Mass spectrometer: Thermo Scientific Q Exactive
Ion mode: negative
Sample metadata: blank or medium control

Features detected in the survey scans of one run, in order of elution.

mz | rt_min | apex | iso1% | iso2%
108.902 | 7.82 | 7.2e4 | - | -
329.922 | 7.82 | 6.0e4 | - | -
145.014 | 7.82 | 5.6e4 | - | -
130.889 | 7.82 | 3.3e5 | 12 | 38
312.908 | 7.83 | 1.2e5 | 24 | 39
286.912 | 7.83 | 4.3e4 | - | -
254.938 | 7.83 | 3.7e4 | - | -
95.952 | 7.84 | 4.6e4 | - | -
209.934 | 7.84 | 4.0e4 | - | -
208.934 | 7.84 | 4.0e5 | - | -
128.892 | 7.84 | 2.9e5 | 15 | -
210.931 | 7.84 | 1.6e5 | - | -
173.004 | 7.85 | 3.5e5 | - | -
90.019 | 7.85 | 8.0e4 | - | -
74.024 | 7.85 | 1.5e5 | - | -
220.970 | 7.85 | 9.3e4 | - | -
132.954 | 7.85 | 6.2e4 | - | -
174.964 | 7.85 | 5.0e4 | - | -
110.899 | 7.85 | 4.8e4 | - | -
96.962 | 7.87 | 5.0e4 | - | -
94.965 | 7.88 | 1.3e5 | - | -
255.822 | 7.88 | 7.1e4 | - | -
129.055 | 7.89 | 2.8e5 | - | -
151.040 | 7.89 | 5.2e4 | - | -
87.008 | 7.90 | 1.7e5 | - | -
118.051 | 7.90 | 5.2e4 | - | -
131.071 | 7.90 | 5.2e4 | - | -
85.029 | 7.90 | 2.0e5 | - | -
130.957 | 7.90 | 1.4e5 | - | -
171.102 | 7.90 | 9.7e4 | - | -
257.819 | 7.90 | 7.0e4 | - | -
150.886 | 7.90 | 6.4e4 | - | -
98.024 | 7.91 | 2.1e5 | - | -
273.066 | 7.91 | 1.1e5 | - | -
143.071 | 7.91 | 1.1e5 | - | -
389.290 | 7.91 | 7.4e4 | - | -
167.065 | 7.91 | 5.2e4 | - | -
162.842 | 7.91 | 4.8e4 | - | -
96.960 | 7.91 | 3.7e4 | - | -
199.035 | 7.91 | 3.6e4 | - | -
173.004 | 7.91 | 3.8e5 | - | -
112.040 | 7.91 | 7.8e4 | - | -
132.993 | 7.91 | 4.6e4 | - | -
116.972 | 7.92 | 2.7e5 | - | -
210.044 | 7.92 | 1.9e5 | 17 | -
309.042 | 7.92 | 8.3e4 | - | -
135.045 | 7.92 | 7.7e4 | - | -
171.041 | 7.92 | 5.5e4 | - | -
84.020 | 7.92 | 5.3e4 | - | -
158.126 | 7.92 | 5.2e4 | - | -
250.981 | 7.92 | 5.0e4 | - | -
102.056 | 7.92 | 4.9e4 | - | -
277.977 | 7.92 | 4.7e4 | - | -
128.999 | 7.92 | 3.8e5 | - | -
164.836 | 7.92 | 3.7e5 | - | -
158.846 | 7.92 | 8.3e4 | - | -
111.031 | 7.92 | 6.2e4 | - | -
371.104 | 7.92 | 4.9e4 | - | -
109.015 | 7.92 | 4.6e4 | - | -
224.067 | 7.93 | 2.8e5 | 12 | -
209.854 | 7.93 | 1.3e5 | - | -
93.034 | 7.93 | 7.2e4 | - | -
227.067 | 7.93 | 7.0e4 | - | -
275.981 | 7.93 | 6.6e4 | - | -
122.024 | 7.93 | 5.9e4 | - | -
180.077 | 7.93 | 5.8e4 | - | -
96.009 | 7.93 | 5.4e4 | - | -
157.025 | 7.93 | 5.2e4 | - | -
222.990 | 7.93 | 4.7e4 | - | -
259.075 | 7.93 | 4.7e4 | - | -
276.977 | 7.94 | 2.5e5 | - | -
132.900 | 7.94 | 8.6e4 | - | -
113.035 | 7.94 | 7.0e4 | - | -
152.883 | 7.94 | 6.7e4 | - | -
151.040 | 7.94 | 6.1e4 | - | -
185.006 | 7.94 | 4.5e4 | - | -
110.024 | 7.94 | 3.7e4 | - | -
274.050 | 7.94 | 3.7e4 | - | -
101.061 | 7.94 | 3.5e5 | - | -
119.947 | 7.94 | 3.0e5 | - | -
115.076 | 7.94 | 2.6e5 | - | -
130.996 | 7.94 | 2.5e5 | - | -
256.039 | 7.94 | 1.9e5 | - | -
225.051 | 7.94 | 1.2e5 | - | -
272.034 | 7.94 | 1.0e5 | - | -
210.033 | 7.94 | 8.7e4 | - | -
343.029 | 7.94 | 8.3e4 | - | -
86.024 | 7.94 | 7.7e4 | - | -
98.967 | 7.94 | 7.5e4 | - | -
140.963 | 7.94 | 6.1e4 | - | -
331.149 | 7.94 | 5.0e4 | - | -
329.989 | 7.94 | 4.8e4 | - | -
269.989 | 7.94 | 3.8e4 | - | -
305.056 | 7.95 | 3.5e5 | - | -
159.905 | 7.95 | 3.3e5 | - | -
101.024 | 7.95 | 2.6e5 | - | -
341.032 | 7.95 | 2.1e5 | - | -
135.894 | 7.95 | 2.0e5 | - | -
170.023 | 7.95 | 1.1e5 | - | -
284.267 | 7.95 | 9.8e4 | - | -
261.054 | 7.95 | 9.8e4 | 25 | -
278.975 | 7.95 | 8.8e4 | - | -
183.927 | 7.95 | 8.5e4 | - | -
265.037 | 7.95 | 6.5e4 | - | -
119.035 | 7.95 | 6.1e4 | - | -
293.065 | 7.95 | 5.5e4 | - | -
94.030 | 7.95 | 4.3e4 | - | -
257.023 | 7.95 | 4.1e4 | - | -
258.055 | 7.95 | 1.1e5 | - | -
419.928 | 7.95 | 4.8e4 | - | -
308.056 | 7.95 | 4.8e4 | - | -
294.032 | 7.95 | 4.7e4 | - | -
303.996 | 7.95 | 4.5e4 | - | -
170.082 | 7.95 | 4.0e4 | - | -
172.021 | 7.95 | 3.9e4 | - | -
198.839 | 7.96 | 6.7e4 | - | -
188.954 | 7.96 | 4.8e4 | - | -
212.030 | 7.96 | 7.0e4 | - | -
327.992 | 7.96 | 6.5e4 | - | -
185.008 | 7.96 | 5.0e4 | - | -
225.025 | 7.97 | 3.0e5 | - | -
153.868 | 7.97 | 2.1e5 | - | -
199.170 | 7.97 | 1.9e5 | - | -
213.051 | 7.97 | 1.8e5 | - | -
155.865 | 7.97 | 1.3e5 | - | -
115.003 | 7.97 | 1.2e5 | - | -
185.154 | 7.97 | 7.6e4 | - | -
149.024 | 7.97 | 5.2e4 | - | -
291.068 | 7.97 | 4.5e4 | - | -
118.969 | 7.98 | 1.0e5 | - | -
152.035 | 7.98 | 8.7e4 | - | -
197.042 | 7.98 | 8.6e4 | - | -
183.004 | 7.98 | 6.5e4 | - | -
185.056 | 7.98 | 5.0e4 | - | -
76.012 | 7.98 | 3.6e4 | - | -
97.965 | 7.99 | 1.3e5 | - | -
87.045 | 7.99 | 2.4e5 | - | -
129.092 | 7.99 | 1.5e5 | - | -
196.842 | 7.99 | 1.1e5 | - | -
227.023 | 7.99 | 1.0e5 | - | -
77.015 | 7.99 | 7.9e4 | - | -
306.060 | 7.99 | 7.8e4 | - | -
236.105 | 7.99 | 6.3e4 | - | -
387.094 | 7.99 | 5.0e4 | - | -
304.063 | 7.99 | 4.7e4 | - | -
95.025 | 8.00 | 9.5e4 | - | -
135.045 | 8.00 | 7.8e4 | - | -
267.090 | 8.00 | 7.2e4 | - | -
226.083 | 8.00 | 6.3e4 | - | -
195.040 | 8.00 | 6.1e4 | - | -
99.962 | 8.00 | 4.9e4 | - | -
101.024 | 8.00 | 2.6e5 | - | -
186.957 | 8.00 | 5.2e4 | - | -
213.186 | 8.00 | 5.1e4 | - | -
172.098 | 8.00 | 3.6e4 | - | -
138.019 | 8.01 | 4.1e5 | - | -
146.024 | 8.01 | 1.1e5 | - | -
105.038 | 8.01 | 5.2e4 | - | -
109.040 | 8.01 | 3.7e4 | - | -
130.087 | 8.01 | 2.2e5 | - | -
201.802 | 8.01 | 2.2e5 | - | -
227.201 | 8.01 | 1.0e5 | - | -
193.815 | 8.01 | 1.0e5 | - | -
174.839 | 8.01 | 8.9e4 | - | -
319.055 | 8.01 | 7.7e4 | - | -
151.040 | 8.01 | 6.1e4 | - | -
166.833 | 8.01 | 4.8e4 | - | -
242.078 | 8.01 | 3.7e4 | - | -
154.868 | 8.01 | 3.7e4 | - | -
176.836 | 8.01 | 3.6e4 | - | -
223.028 | 8.02 | 3.2e5 | 6 | -
171.139 | 8.02 | 2.4e5 | - | -
74.024 | 8.02 | 1.4e5 | - | -
241.217 | 8.02 | 5.4e4 | - | -
127.040 | 8.02 | 4.3e4 | - | -
183.008 | 8.03 | 1.2e5 | - | -
144.045 | 8.03 | 8.6e4 | - | -
233.154 | 8.03 | 7.7e4 | - | -
137.891 | 8.03 | 6.2e4 | - | -
141.070 | 8.03 | 6.0e4 | - | -
123.056 | 8.04 | 4.5e4 | - | -
101.024 | 8.04 | 2.5e5 | - | -
250.144 | 8.04 | 4.9e4 | - | -
114.019 | 8.05 | 8.4e4 | - | -
212.943 | 8.05 | 6.7e4 | - | -
282.984 | 8.05 | 5.3e4 | - | -
185.118 | 8.05 | 4.7e4 | - | -
157.087 | 8.06 | 1.0e5 | - | -
71.013 | 8.06 | 8.8e4 | - | -
321.052 | 8.06 | 5.5e4 | - | -
122.033 | 8.06 | 1.5e5 | - | -
72.009 | 8.06 | 5.7e4 | - | -
280.987 | 8.06 | 4.1e4 | - | -
74.024 | 8.07 | 1.2e5 | - | -
221.154 | 8.07 | 4.7e4 | - | -
163.955 | 8.07 | 4.9e4 | - | -
116.972 | 8.08 | 2.3e5 | - | -
256.236 | 8.08 | 1.6e5 | - | -
116.071 | 8.08 | 1.2e5 | - | -
172.842 | 8.09 | 8.5e4 | - | -
158.015 | 8.09 | 5.7e4 | - | -
151.040 | 8.09 | 5.6e4 | - | -
118.041 | 8.09 | 4.8e4 | - | -
100.004 | 8.09 | 7.8e4 | - | -
317.058 | 8.10 | 6.2e4 | - | -
212.047 | 8.10 | 4.8e4 | - | -
200.119 | 8.11 | 3.8e4 | - | -
211.850 | 8.11 | 5.4e4 | - | -
166.051 | 8.12 | 4.6e4 | - | -
112.985 | 8.13 | 1.2e5 | - | -
209.850 | 8.14 | 3.0e5 | - | -
210.044 | 8.14 | 2.8e5 | - | -
115.076 | 8.14 | 2.6e5 | - | -
155.026 | 8.15 | 4.1e4 | - | -
344.077 | 8.15 | 3.6e4 | - | -
229.009 | 8.16 | 4.7e4 | - | -
413.085 | 8.16 | 4.2e4 | - | -
143.107 | 8.16 | 3.0e5 | - | -
209.852 | 8.17 | 2.8e5 | 15 | 15
150.001 | 8.17 | 5.3e4 | - | -
140.964 | 8.18 | 6.5e4 | - | -
118.030 | 8.18 | 5.9e4 | - | -
250.047 | 8.18 | 1.8e5 | - | -
252.044 | 8.18 | 1.1e5 | - | -
101.024 | 8.20 | 2.5e5 | - | -
141.069 | 8.20 | 6.5e4 | - | -
210.044 | 8.20 | 1.9e5 | 12 | 14
209.849 | 8.20 | 1.8e5 | 11 | -
183.009 | 8.20 | 3.6e4 | - | -
136.040 | 8.22 | 3.6e4 | - | -
310.003 | 8.22 | 3.6e4 | - | -
74.024 | 8.23 | 1.0e5 | - | -
186.103 | 8.24 | 3.3e5 | - | -
356.171 | 8.26 | 8.4e4 | - | -
346.074 | 8.30 | 3.6e4 | - | -
156.018 | 8.30 | 1.6e5 | - | -
277.066 | 8.30 | 7.6e4 | - | -
164.963 | 8.32 | 5.4e4 | - | -
135.045 | 8.32 | 7.3e4 | - | -
127.001 | 8.33 | 1.2e5 | - | -
267.095 | 8.34 | 1.2e5 | - | -
187.861 | 8.34 | 9.7e4 | - | -
255.822 | 8.34 | 5.2e4 | - | -
257.819 | 8.34 | 5.2e4 | - | -
209.853 | 8.35 | 9.9e4 | - | -
201.124 | 8.35 | 6.7e4 | - | -
140.964 | 8.35 | 6.3e4 | - | -
209.849 | 8.37 | 9.0e4 | - | -
189.857 | 8.38 | 6.6e4 | - | -
135.045 | 8.45 | 6.8e4 | - | -
77.015 | 8.46 | 5.9e4 | - | -
95.976 | 8.50 | 4.3e4 | - | -
141.071 | 8.51 | 7.4e4 | - | -
209.854 | 8.57 | 6.3e4 | - | -
140.965 | 8.57 | 6.2e4 | - | -
209.851 | 8.61 | 8.0e4 | 13 | -
151.040 | 8.63 | 6.3e4 | - | -
135.045 | 8.64 | 7.0e4 | - | -
141.868 | 8.64 | 5.1e4 | - | -
141.070 | 8.66 | 7.8e4 | - | -
210.046 | 8.66 | 7.6e4 | - | -
103.040 | 8.70 | 9.6e4 | - | -
242.151 | 8.70 | 5.3e4 | - | -
195.810 | 8.71 | 3.7e5 | - | -
199.805 | 8.71 | 2.3e5 | - | -
209.853 | 8.71 | 7.6e4 | - | -
206.974 | 8.74 | 5.4e4 | - | -
135.045 | 8.76 | 7.7e4 | - | -
140.964 | 8.78 | 8.6e4 | - | -
77.015 | 8.79 | 4.6e4 | - | -
141.071 | 8.83 | 8.5e4 | - | -
210.043 | 8.86 | 6.0e4 | - | -
187.107 | 8.89 | 4.3e4 | - | -
112.015 | 8.91 | 1.2e5 | - | -
210.044 | 8.91 | 4.9e4 | - | -
175.010 | 8.93 | 6.7e4 | - | -
141.070 | 8.96 | 8.6e4 | - | -
117.055 | 8.96 | 6.0e4 | - | -
140.963 | 8.99 | 8.9e4 | - | -
77.015 | 8.99 | 3.8e4 | - | -
208.934 | 9.00 | 1.9e5 | - | -
141.071 | 9.02 | 8.9e4 | - | -
77.015 | 9.05 | 3.6e4 | - | -
140.962 | 9.06 | 9.6e4 | - | -
152.936 | 9.06 | 5.7e4 | - | -
210.044 | 9.06 | 4.1e4 | - | -
137.035 | 9.08 | 5.3e4 | - | -
210.931 | 9.09 | 7.3e4 | - | -
278.000 | 9.10 | 1.3e5 | - | -
179.955 | 9.10 | 4.8e4 | - | -
147.023 | 9.11 | 3.8e4 | - | -
252.978 | 9.11 | 3.7e4 | - | -
166.014 | 9.12 | 5.4e4 | - | -
250.981 | 9.12 | 8.6e4 | - | -
174.992 | 9.12 | 5.3e4 | - | -
320.047 | 9.12 | 4.1e4 | - | -
166.062 | 9.13 | 7.4e4 | - | -
168.030 | 9.13 | 3.6e4 | - | -
203.029 | 9.14 | 5.1e4 | - | -
141.071 | 9.15 | 9.3e4 | - | -
221.104 | 9.15 | 6.5e4 | - | -
196.025 | 9.15 | 1.1e5 | - | -
232.979 | 9.15 | 4.8e4 | - | -
196.994 | 9.16 | 1.7e5 | - | -
235.953 | 9.16 | 1.7e5 | - | -
213.015 | 9.17 | 4.5e4 | - | -
183.037 | 9.17 | 1.6e5 | - | -
221.030 | 9.17 | 7.5e4 | - | -
204.000 | 9.17 | 3.9e4 | - | -
124.984 | 9.18 | 3.8e5 | - | -
154.947 | 9.18 | 1.5e5 | - | -
200.023 | 9.18 | 1.4e5 | - | -
236.992 | 9.18 | 1.1e5 | - | -
223.020 | 9.18 | 8.0e4 | - | -
178.978 | 9.18 | 6.7e4 | - | -
194.057 | 9.18 | 5.9e4 | - | -
154.933 | 9.18 | 4.6e4 | - | -
172.957 | 9.18 | 2.7e5 | - | -
224.165 | 9.18 | 2.5e5 | 14 | -
283.028 | 9.18 | 8.1e4 | - | -
143.991 | 9.18 | 7.5e4 | - | -
215.014 | 9.18 | 6.7e4 | - | -
218.006 | 9.18 | 3.6e4 | - | -
135.971 | 9.20 | 1.9e5 | - | -
176.980 | 9.20 | 1.4e5 | - | -
165.022 | 9.20 | 6.6e4 | - | -
119.035 | 9.20 | 2.3e5 | - | -
200.050 | 9.20 | 4.1e4 | - | -
146.908 | 9.20 | 3.9e4 | - | -
87.020 | 9.21 | 1.1e5 | - | -
140.964 | 9.21 | 9.4e4 | - | -
77.015 | 9.21 | 3.9e4 | - | -
175.061 | 9.22 | 4.3e4 | - | -
102.019 | 9.23 | 1.1e5 | - | -
185.056 | 9.23 | 1.1e5 | - | -
141.069 | 9.23 | 8.1e4 | - | -
145.025 | 9.24 | 8.5e4 | - | -
140.965 | 9.24 | 5.6e4 | - | -
116.035 | 9.25 | 1.8e5 | - | -
88.004 | 9.25 | 2.4e5 | - | -
173.081 | 9.25 | 8.0e4 | - | -
143.915 | 9.25 | 7.8e4 | - | -
157.050 | 9.25 | 6.1e4 | - | -
77.015 | 9.25 | 4.0e4 | - | -
141.030 | 9.26 | 5.9e4 | - | -
141.070 | 9.27 | 6.3e4 | - | -
215.128 | 9.27 | 4.0e4 | - | -
158.009 | 9.27 | 3.8e4 | - | -
187.097 | 9.27 | 4.4e5 | 10 | -
171.066 | 9.27 | 1.6e5 | 8 | -
131.035 | 9.27 | 1.0e5 | - | -
306.040 | 9.27 | 9.4e4 | - | -
127.076 | 9.27 | 7.1e4 | - | -
201.113 | 9.27 | 6.5e4 | - | -
99.926 | 9.28 | 1.4e5 | - | -
74.961 | 9.28 | 3.8e4 | - | -
153.868 | 9.29 | 1.6e5 | - | -
157.014 | 9.29 | 4.2e4 | - | -
155.865 | 9.29 | 1.1e5 | - | -
165.019 | 9.30 | 2.7e5 | 9 | -
307.024 | 9.30 | 4.0e4 | - | -
161.913 | 9.31 | 7.7e4 | - | -
125.097 | 9.31 | 4.1e4 | - | -
118.927 | 9.31 | 4.0e4 | - | -
159.066 | 9.32 | 6.2e4 | - | -
201.906 | 9.32 | 3.9e4 | - | -
134.944 | 9.33 | 4.8e4 | - | -
194.905 | 9.34 | 1.8e5 | - | -
115.920 | 9.34 | 3.7e4 | - | -
117.928 | 9.34 | 1.3e5 | - | -
236.952 | 9.34 | 1.1e5 | - | -
96.977 | 9.34 | 6.1e4 | - | -
135.894 | 9.36 | 4.3e5 | 6 | 32
95.980 | 9.36 | 8.4e4 | - | -
173.009 | 9.36 | 8.0e4 | - | -
138.890 | 9.36 | 3.9e4 | - | -
132.900 | 9.36 | 1.9e5 | - | -
158.939 | 9.36 | 8.1e4 | - | -
111.009 | 9.36 | 3.7e4 | - | -
76.970 | 9.37 | 1.8e5 | - | -
114.934 | 9.37 | 6.1e4 | - | -
265.074 | 9.39 | 1.3e5 | - | -
156.001 | 9.39 | 1.2e5 | - | -
210.047 | 9.40 | 5.1e4 | - | -
120.020 | 9.41 | 5.9e4 | - | -
180.037 | 9.41 | 5.4e4 | - | -
77.015 | 9.41 | 3.8e4 | - | -
156.998 | 9.42 | 8.4e4 | - | -
166.983 | 9.42 | 8.8e4 | - | -
210.044 | 9.45 | 4.7e4 | - | -
196.842 | 9.45 | 4.3e4 | - | -
197.808 | 9.46 | 6.0e4 | - | -
195.810 | 9.46 | 4.8e4 | - | -
181.035 | 9.46 | 3.6e4 | - | -
156.005 | 9.46 | 5.9e4 | - | -
136.991 | 9.47 | 6.6e4 | - | -
219.175 | 9.47 | 9.1e4 | 19 | -
141.070 | 9.49 | 6.1e4 | - | -
267.090 | 9.51 | 9.4e4 | - | -
225.026 | 9.51 | 5.4e4 | - | -
